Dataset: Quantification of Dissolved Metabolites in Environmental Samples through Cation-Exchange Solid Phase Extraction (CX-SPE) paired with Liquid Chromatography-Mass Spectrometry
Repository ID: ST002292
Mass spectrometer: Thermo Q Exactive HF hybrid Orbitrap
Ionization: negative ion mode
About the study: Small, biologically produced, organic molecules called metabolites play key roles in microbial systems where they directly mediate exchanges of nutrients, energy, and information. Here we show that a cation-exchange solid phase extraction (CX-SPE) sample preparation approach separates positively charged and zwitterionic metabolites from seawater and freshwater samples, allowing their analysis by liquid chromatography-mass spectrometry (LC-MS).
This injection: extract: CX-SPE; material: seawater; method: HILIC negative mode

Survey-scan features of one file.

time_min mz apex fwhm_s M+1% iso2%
3.12 146.035 1.4e5 7 - -
3.12 225.090 1.2e5 7 - -
3.12 94.040 1.2e5 8 - -
3.12 61.017 1.2e5 8 - -
3.12 191.094 1.2e5 7 - -
3.12 151.062 1.0e5 10 - -
3.12 128.054 9.6e4 14 - -
3.12 203.094 9.1e4 7 - -
3.12 142.040 9.0e4 7 - -
3.12 122.071 8.8e4 7 - -
3.12 117.045 7.9e4 7 - -
3.12 83.049 7.1e4 40 - -
3.12 227.105 7.1e4 5 - -
3.12 115.029 7.0e4 7 - -
3.12 176.057 6.8e4 8 - -
3.12 201.089 6.5e4 9 - -
3.12 149.083 6.3e4 11 - -
3.12 229.018 6.2e4 20 - -
3.12 193.073 6.1e4 9 - -
3.12 179.057 6.0e4 5 - -
3.12 140.046 6.0e4 13 - -
3.12 205.073 5.9e4 8 - -
3.12 227.329 5.3e4 36 - -
3.12 125.071 5.2e4 26 - -
3.12 172.071 5.2e4 6 - -
3.12 158.035 4.8e4 13 - -
3.12 94.004 4.6e4 35 - -
3.12 112.051 4.4e4 20 - -
3.12 229.085 4.0e4 11 - -
3.14 93.045 3.3e5 36 - -
3.14 162.067 3.2e5 4 - -
3.14 175.062 3.2e5 6 - -
3.14 90.009 3.2e5 7 - -
3.14 96.056 3.1e5 6 - -
3.14 144.056 2.9e5 4 - -
3.14 138.067 2.9e5 7 - -
3.14 107.024 2.9e5 7 - -
3.14 108.056 2.8e5 6 - -
3.14 172.062 2.8e5 6 - -
3.14 149.046 2.5e5 4 - -
3.14 65.997 2.5e5 7 - -
3.14 189.078 2.5e5 6 - -
3.14 173.083 2.4e5 6 - -
3.14 93.008 2.4e5 7 - -
3.14 134.072 2.4e5 5 - -
3.14 122.024 2.2e5 47 - -
3.14 116.025 2.1e5 6 - -
3.14 97.040 2.0e5 7 - -
3.14 121.040 2.0e5 6 - -
3.14 161.083 1.9e5 7 - -
3.14 200.094 1.8e5 6 - -
3.14 187.062 1.8e5 6 - -
3.14 67.029 1.8e5 7 - -
3.14 89.013 1.7e5 6 - -
3.14 184.063 1.7e5 5 - -
3.14 119.061 1.7e5 4 - -
3.14 174.078 1.7e5 5 - -
3.14 161.046 1.7e5 6 - -
3.14 104.024 1.6e5 7 - -
3.14 185.083 1.6e5 6 - -
3.14 160.062 1.6e5 6 - -
3.14 202.073 1.5e5 11 - -
3.14 133.040 1.4e5 6 - -
3.14 216.089 1.4e5 8 - -
3.14 69.008 1.4e5 15 - -
3.14 164.986 1.4e5 11 - -
3.14 183.067 1.4e5 6 - -
3.14 148.062 1.4e5 7 - -
3.14 164.082 1.2e5 12 - -
3.14 133.059 1.2e5 7 - -
3.14 204.089 1.2e5 6 - -
3.14 113.035 1.1e5 48 - -
3.14 199.074 1.1e5 11 - -
3.14 158.072 1.1e5 6 - -
3.14 188.094 1.1e5 8 - -
3.14 188.058 1.0e5 6 - -
3.14 169.053 1.0e5 22 - -
3.14 79.029 9.6e4 8 - -
3.14 84.019 9.6e4 6 - -
3.14 98.035 9.2e4 6 - -
3.14 211.074 8.8e4 11 - -
3.14 135.031 8.7e4 12 - -
3.14 137.046 7.8e4 12 - -
3.14 187.073 7.7e4 8 - -
3.14 155.035 7.5e4 8 - -
3.14 223.074 7.5e4 7 - -
3.14 84.027 7.3e4 13 - -
3.14 176.083 7.2e4 5 - -
3.14 172.051 6.2e4 7 - -
3.14 218.105 6.1e4 23 - -
3.14 117.020 6.0e4 8 - -
3.14 200.058 5.7e4 16 - -
3.14 154.061 5.3e4 5 - -
3.14 137.071 5.2e4 19 - -
3.14 126.952 5.2e4 8 - -
3.14 215.105 5.2e4 9 - -
3.14 241.085 5.1e4 7 - -
3.14 240.089 4.5e4 23 - -
3.14 217.084 4.5e4 9 - -
3.14 176.094 4.2e4 8 - -
3.14 180.078 4.2e4 6 - -
3.14 126.030 4.1e4 19 - -
3.14 192.089 3.9e4 14 - -
3.14 231.100 3.9e4 7 - -
3.14 149.071 3.8e4 24 - -
3.14 158.055 3.8e4 7 - -
3.15 143.034 9.1e4 25 - -
3.17 96.984 1.8e5 79 - -
3.17 61.036 7.3e4 70 - -
3.17 313.932 4.1e4 8 - -
3.19 229.145 4.6e4 32 - -
3.20 133.991 2.9e5 12 - -
3.20 128.009 5.6e4 9 - -
3.20 129.030 4.8e4 41 - -
3.22 129.971 3.7e4 5 - -
3.23 61.004 5.9e4 40 - -
3.23 152.035 5.4e4 22 - -
3.26 102.019 1.1e5 12 - -
3.26 76.003 5.8e4 7 - -
3.26 132.020 4.6e4 12 - -
3.33 138.019 2.3e5 19 - -
3.34 252.101 5.0e4 15 - -
3.34 251.105 4.6e4 30 - -
3.36 136.040 5.8e4 10 - -
3.36 61.027 5.4e4 12 - -
3.36 158.126 4.7e4 35 - -
3.36 242.105 4.7e4 30 - -
3.39 122.035 3.2e5 15 - -
3.39 66.009 2.7e5 5 - -
3.39 123.067 2.6e5 4 - -
3.39 181.992 2.3e5 13 - -
3.39 108.019 1.9e5 5 - -
3.39 135.056 1.4e5 20 - -
3.39 146.047 8.0e4 8 - -
3.39 94.040 7.9e4 5 - -
3.39 189.089 6.3e4 24 - -
3.39 117.020 6.1e4 18 - -
3.39 172.070 6.1e4 30 - -
3.39 178.073 5.7e4 10 - -
3.39 134.055 5.1e4 7 - -
3.39 187.081 4.9e4 20 - -
3.39 164.057 4.7e4 8 - -
3.39 154.062 4.3e4 9 - -
3.39 217.085 4.2e4 8 - -
3.39 164.066 4.1e4 41 - -
3.39 269.116 4.1e4 9 - -
3.39 129.045 3.7e4 13 - -
3.41 214.018 1.6e5 15 - -
3.41 61.009 3.7e4 35 - -
3.42 88.039 6.4e4 20 - -
3.44 141.019 4.1e4 7 - -
3.45 138.987 6.9e4 11 - -
3.47 176.046 4.5e4 14 - -
3.47 132.039 3.8e4 9 - -
3.47 195.067 3.7e4 8 - -
3.48 61.027 5.3e4 13 - -
3.48 134.046 4.3e4 30 - -
3.52 100.960 4.9e4 66 - -
3.53 142.014 1.9e5 10 - -
3.55 170.072 5.6e4 23 - -
3.55 131.061 3.9e4 28 - -
3.56 76.003 9.4e4 15 - -
3.56 115.050 4.7e4 40 - -
3.56 94.963 4.0e4 13 - -
3.56 138.055 3.9e4 24 - -
3.59 169.069 3.1e5 20 - -
3.59 145.040 9.2e4 22 - -
3.59 141.074 7.8e4 19 - -
3.59 166.957 5.9e4 60 - -
3.61 91.039 4.7e4 77 - -
3.63 135.067 2.5e5 9 - -
3.63 146.072 2.5e5 6 - -
3.63 162.078 2.2e5 5 - -
3.63 89.014 2.2e5 5 - -
3.63 161.083 1.7e5 6 - -
3.63 133.040 1.4e5 6 - -
3.63 183.067 1.4e5 6 - -
3.63 123.067 1.4e5 5 - -
3.63 174.067 1.2e5 8 - -
3.63 158.047 1.1e5 8 - -
3.63 115.029 1.0e5 8 - -
3.63 160.062 1.0e5 9 - -
3.63 228.089 9.1e4 9 - -
3.63 142.040 8.6e4 6 - -
3.63 155.036 8.6e4 4 - -
3.63 110.043 8.0e4 23 - -
3.63 92.033 7.4e4 22 - -
3.63 147.031 7.2e4 10 - -
3.63 237.090 7.0e4 19 - -
3.63 119.048 5.7e4 7 - -
3.63 146.047 5.7e4 7 - -
3.63 170.046 5.5e4 17 - -
3.63 147.056 4.8e4 6 - -
3.63 164.057 4.5e4 7 - -
3.63 94.997 4.2e4 27 - -
3.64 198.078 2.2e5 6 - -
3.64 138.067 2.1e5 6 - -
3.64 216.089 1.3e5 8 - -
3.64 225.090 1.3e5 9 - -
3.64 202.073 1.3e5 9 - -
3.64 190.073 1.2e5 6 - -
3.64 165.078 1.0e5 5 - -
3.64 61.027 6.4e4 9 - -
3.64 187.073 6.1e4 10 - -
3.64 176.094 5.9e4 3 - -
3.64 159.031 5.8e4 4 - -
3.64 149.083 5.4e4 8 - -
3.64 193.073 4.8e4 28 - -
3.64 148.070 4.6e4 7 - -
3.64 266.117 4.1e4 7 - -
3.66 116.928 2.0e5 74 - -
3.66 141.001 1.0e5 14 - -
3.66 87.019 9.3e4 21 - -
3.66 421.170 4.5e4 11 - -
3.67 167.053 1.1e5 19 - -
3.67 242.013 7.3e4 13 - -
3.67 153.030 7.0e4 20 - -
3.67 134.972 5.2e4 45 - -
3.69 189.982 3.9e4 5 - -
3.70 168.999 4.2e4 16 - -
3.72 155.071 2.5e5 5 - -
3.72 199.062 7.3e4 8 - -
3.72 154.063 6.8e4 8 - -
3.72 202.979 5.7e4 11 - -
3.74 127.076 4.4e4 29 - -
3.75 201.023 1.5e5 9 - -
3.75 103.039 1.3e5 27 - -
3.75 439.086 6.7e4 5 - -
3.75 111.044 4.5e4 90 - -
3.75 116.959 4.0e4 57 - -
3.77 186.078 3.1e5 8 - -
3.77 90.009 3.1e5 7 - -
3.77 93.008 2.6e5 7 - -
3.77 144.056 2.5e5 7 - -
3.77 89.014 2.1e5 6 - -
3.77 155.988 2.1e5 6 - -
3.77 61.002 1.9e5 7 - -
3.77 160.051 1.3e5 6 - -
3.77 183.067 1.3e5 6 - -
3.77 146.035 1.3e5 7 - -
3.77 216.089 1.2e5 6 - -
3.77 190.073 1.1e5 8 - -
3.77 160.062 1.1e5 7 - -
3.77 158.047 9.9e4 6 - -
3.77 174.067 9.3e4 6 - -
3.77 226.990 7.8e4 5 - -
3.77 243.100 7.8e4 5 - -
3.77 203.094 7.5e4 7 - -
3.77 155.035 7.3e4 7 - -
3.77 117.020 6.7e4 5 - -
3.77 182.047 5.8e4 10 - -
3.77 139.014 5.5e4 8 - -
3.77 218.105 5.2e4 8 - -
3.77 215.094 5.1e4 24 - -
3.77 136.862 4.8e4 16 - -
3.77 137.071 4.2e4 6 - -
3.78 122.035 3.3e5 7 - -
3.78 169.976 2.4e5 8 - -
3.78 210.079 1.4e5 6 - -
3.78 225.090 1.4e5 7 - -
3.78 202.074 1.3e5 8 - -
3.78 156.056 1.2e5 8 - -
3.78 230.105 8.1e4 7 - -
3.78 164.046 7.9e4 6 - -
3.78 117.045 6.9e4 7 - -
3.78 229.084 6.0e4 5 - -
3.78 176.057 5.9e4 10 - -
3.78 200.058 5.5e4 12 - -
3.78 176.094 5.2e4 8 - -
3.78 189.089 5.1e4 5 - -
3.78 179.057 5.0e4 8 - -
3.78 219.066 4.9e4 4 - -
3.78 205.073 4.5e4 22 - -
3.78 180.078 4.0e4 16 - -
3.80 421.170 4.5e4 24 - -
3.81 227.327 4.8e4 10 - -
3.81 97.029 4.4e4 49 - -
3.81 207.050 3.8e4 49 - -
3.83 200.002 1.6e5 9 - -
3.83 286.913 1.0e5 20 - -
3.83 285.271 4.3e4 33 - -
3.83 313.932 4.2e4 22 - -
3.84 167.053 1.2e5 8 - -
3.84 110.975 9.3e4 8 - -
3.84 258.922 6.2e4 24 - -
3.84 326.188 5.3e4 40 - -
3.84 212.016 4.7e4 13 - -
3.86 108.045 8.7e4 33 - -
3.88 100.003 7.1e4 16 - -
3.88 61.027 5.4e4 19 - -
3.89 113.023 8.7e4 11 - -
3.89 215.010 5.9e4 72 - -
3.89 198.954 4.5e4 89 - -
3.91 194.076 1.2e5 41 - -
3.91 126.055 3.9e4 12 - -
3.94 167.053 1.2e5 8 - -
3.95 87.008 2.5e5 42 - -
3.95 82.953 1.3e5 8 - -
3.95 61.010 4.1e4 8 - -
3.97 84.950 6.1e4 8 - -
3.99 125.071 5.2e4 13 - -
3.99 192.089 4.2e4 9 - -
3.99 151.039 4.1e4 18 - -
4.00 122.035 3.2e5 10 - -
4.00 111.055 2.7e5 8 - -
4.00 108.019 1.9e5 8 - -
4.00 123.067 1.8e5 7 - -
4.00 69.008 1.5e5 8 - -
4.00 185.083 1.3e5 22 - -
4.00 190.073 1.2e5 8 - -
4.00 138.030 7.3e4 7 - -
4.00 76.003 6.0e4 5 - -
4.00 241.085 5.4e4 8 - -
4.00 176.094 4.8e4 12 - -
4.00 178.062 4.0e4 22 - -
4.02 114.935 3.4e5 11 - -
4.02 134.072 1.6e5 8 - -
4.02 116.029 1.3e5 6 - -
4.02 199.074 8.7e4 15 - -
4.02 122.072 6.6e4 14 - -
4.02 176.046 4.2e4 5 - -
4.03 146.035 1.1e5 8 - -
4.03 92.033 7.9e4 29 - -
4.03 155.001 6.3e4 16 - -
4.03 61.003 5.7e4 6 - -
4.03 227.323 5.4e4 69 - -
4.03 185.154 4.8e4 28 - -
4.03 193.073 4.5e4 8 - -
4.03 214.109 4.3e4 7 - -
4.03 131.061 4.1e4 5 - -
4.03 131.044 4.1e4 8 - -
4.05 94.004 5.2e4 9 - -
4.05 94.963 3.7e4 12 - -
4.08 155.019 3.8e4 10 - -
4.10 79.956 1.9e5 82 - -
4.10 212.133 6.9e4 59 - -
4.10 225.077 4.6e4 17 - -
4.11 94.997 4.3e4 10 - -
4.13 170.082 5.0e4 52 - -
4.13 170.101 4.4e4 70 - -
4.13 153.030 3.7e4 8 - -
4.14 269.104 4.2e4 29 - -
4.14 157.012 4.0e4 114 - -
4.16 181.992 4.6e4 13 - -
4.16 109.941 3.7e4 73 - -
4.17 132.867 9.9e4 51 - -
4.17 61.027 6.3e4 16 - -
4.19 242.013 1.0e5 14 - -
4.21 160.062 1.3e5 8 - -
4.21 104.024 1.1e5 8 - -
4.21 158.047 1.0e5 13 - -
4.21 237.090 7.1e4 13 - -
4.21 241.085 5.0e4 8 - -
4.21 172.051 4.8e4 9 - -
4.21 251.106 4.8e4 5 - -
4.21 178.073 4.3e4 17 - -
4.22 124.051 3.4e5 24 - -
4.22 122.035 3.1e5 5 - -
4.22 144.056 3.0e5 4 - -
4.22 138.067 2.9e5 8 - -
4.22 175.062 2.8e5 7 - -
4.22 177.078 2.8e5 7 - -
4.22 108.056 2.7e5 7 - -
4.22 107.024 2.7e5 8 - -
4.22 90.009 2.7e5 8 - -
4.22 162.067 2.6e5 8 - -
4.22 123.067 2.5e5 7 - -
4.22 172.062 2.4e5 11 - -
4.22 198.079 2.4e5 9 - -
4.22 173.083 2.3e5 7 - -
4.22 146.072 2.3e5 7 - -
4.22 135.067 2.3e5 10 - -
4.22 162.078 2.3e5 7 - -
4.22 97.040 2.1e5 7 - -
4.22 116.024 2.1e5 7 - -
4.22 174.078 1.9e5 4 - -
4.22 93.008 1.9e5 6 - -
4.22 149.046 1.9e5 8 - -
4.22 161.083 1.8e5 7 - -
4.22 189.078 1.8e5 8 - -
4.22 121.040 1.7e5 8 - -
4.22 135.056 1.5e5 7 - -
4.22 202.073 1.5e5 6 - -
4.22 200.094 1.4e5 9 - -
4.22 167.053 1.4e5 15 - -
4.22 225.090 1.4e5 6 - -
4.22 216.089 1.4e5 7 - -
4.22 173.046 1.3e5 16 - -
4.22 89.014 1.3e5 28 - -
4.22 210.079 1.3e5 8 - -
4.22 160.051 1.3e5 7 - -
4.22 119.061 1.2e5 11 - -
4.22 148.062 1.1e5 14 - -
4.22 188.094 1.1e5 8 - -
4.22 142.040 1.1e5 7 - -
4.22 119.024 1.1e5 10 - -
4.22 183.067 1.1e5 8 - -
4.22 239.106 9.5e4 8 - -
4.22 201.089 9.3e4 13 - -
4.22 98.035 9.1e4 21 - -
